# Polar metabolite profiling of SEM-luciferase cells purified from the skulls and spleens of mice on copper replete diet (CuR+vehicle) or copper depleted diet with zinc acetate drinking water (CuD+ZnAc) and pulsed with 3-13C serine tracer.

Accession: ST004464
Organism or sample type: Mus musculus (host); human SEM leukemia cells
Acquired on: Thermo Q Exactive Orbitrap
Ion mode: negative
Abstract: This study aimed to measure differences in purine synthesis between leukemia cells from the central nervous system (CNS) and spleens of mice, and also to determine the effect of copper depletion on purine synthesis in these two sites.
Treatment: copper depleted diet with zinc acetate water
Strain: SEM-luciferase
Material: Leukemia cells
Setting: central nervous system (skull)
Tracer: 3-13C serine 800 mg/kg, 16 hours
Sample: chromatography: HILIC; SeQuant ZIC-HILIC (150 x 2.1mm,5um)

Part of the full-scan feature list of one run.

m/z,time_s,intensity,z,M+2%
340.205,546,6.9e5,-,-
385.017,546,6.5e5,-,-
495.082,546,6.0e5,-,-
127.052,546,3.7e5,-,-
356.994,547,3.0e6,-,-
393.050,547,2.4e6,-,-
267.073,547,1.5e6,-,-
121.041,547,8.0e5,-,-
137.025,547,4.9e5,-,-
187.098,547,4.2e5,-,-
153.020,547,3.8e5,-,-
98.490,547,3.7e5,-,-
327.034,547,3.4e5,-,-
171.067,547,3.0e5,-,-
229.012,548,1.6e6,-,-
249.062,548,1.2e6,-,-
546.101,548,7.0e5,-,-
509.070,548,6.4e5,-,-
144.031,548,6.1e5,-,-
166.055,548,5.4e5,-,-
156.031,548,5.1e5,-,-
162.041,548,5.1e5,-,-
259.047,548,4.9e5,-,-
340.043,548,4.4e5,-,-
260.024,548,3.9e5,-,-
214.001,548,2.5e5,-,-
381.045,550,2.1e6,-,-
659.117,550,8.0e5,-,-
231.957,550,3.0e5,-,-
148.044,550,2.6e5,-,-
495.044,551,1.4e6,-,-
297.154,551,1.3e6,-,-
295.886,551,9.2e5,-,-
297.884,551,7.9e5,-,-
513.089,551,7.8e5,-,-
219.052,551,6.8e5,-,-
931.091,551,5.9e5,-,-
248.078,551,5.5e5,-,-
236.078,551,4.1e5,-,-
164.072,551,3.0e5,-,-
348.002,552,3.4e6,-,-
598.038,552,1.5e6,-,-
173.497,552,1.2e6,-,-
127.999,552,1.1e6,-,-
663.136,552,9.6e5,-,-
137.941,552,5.5e5,-,-
423.079,552,4.6e5,-,-
91.040,552,3.7e5,-,-
841.123,552,3.0e5,-,-
128.010,552,2.6e5,-,-
499.062,553,2.1e6,1,-
523.078,553,1.0e6,-,-
259.023,553,7.3e5,-,-
827.095,553,5.8e5,-,-
511.076,553,4.0e5,-,-
84.009,553,3.5e5,-,-
124.023,553,2.8e5,-,-
930.089,554,1.3e6,-,-
197.978,554,9.3e5,-,-
197.997,554,9.1e5,-,-
125.047,554,9.0e5,-,-
268.087,554,7.4e5,-,-
147.036,554,6.3e5,-,-
602.056,554,6.3e5,-,-
680.136,554,4.4e5,-,-
123.009,554,4.3e5,-,-
785.126,554,4.2e5,-,-
125.900,554,4.2e5,-,-
547.122,554,3.5e5,-,-
187.062,554,2.3e5,-,-
218.031,555,2.2e6,1,-
291.972,555,5.2e5,-,-
624.039,555,4.9e5,-,-
311.063,555,4.9e5,-,-
232.946,555,4.2e5,-,-
130.088,555,3.9e5,-,-
609.089,556,1.8e6,-,-
265.057,556,1.7e6,-,-
529.084,556,1.5e6,1,-
764.091,556,1.2e6,1,-
186.953,556,1.1e6,-,-
158.926,556,8.8e5,-,-
425.999,556,8.8e5,-,-
345.012,556,8.3e5,-,-
647.068,556,6.8e5,-,-
207.052,556,6.4e5,-,-
172.998,556,6.0e5,-,-
236.998,556,3.9e5,-,-
661.095,556,3.9e5,-,-
750.065,558,3.5e6,1,13
448.006,558,3.4e6,1,-
679.133,558,1.6e6,-,-
212.508,558,1.2e6,-,-
914.136,558,9.3e5,1,-
280.024,558,8.7e5,-,-
129.024,558,7.8e5,-,-
801.120,558,7.0e5,-,-
547.094,558,6.2e5,-,-
537.038,558,3.7e5,-,-
341.063,558,3.2e5,-,-
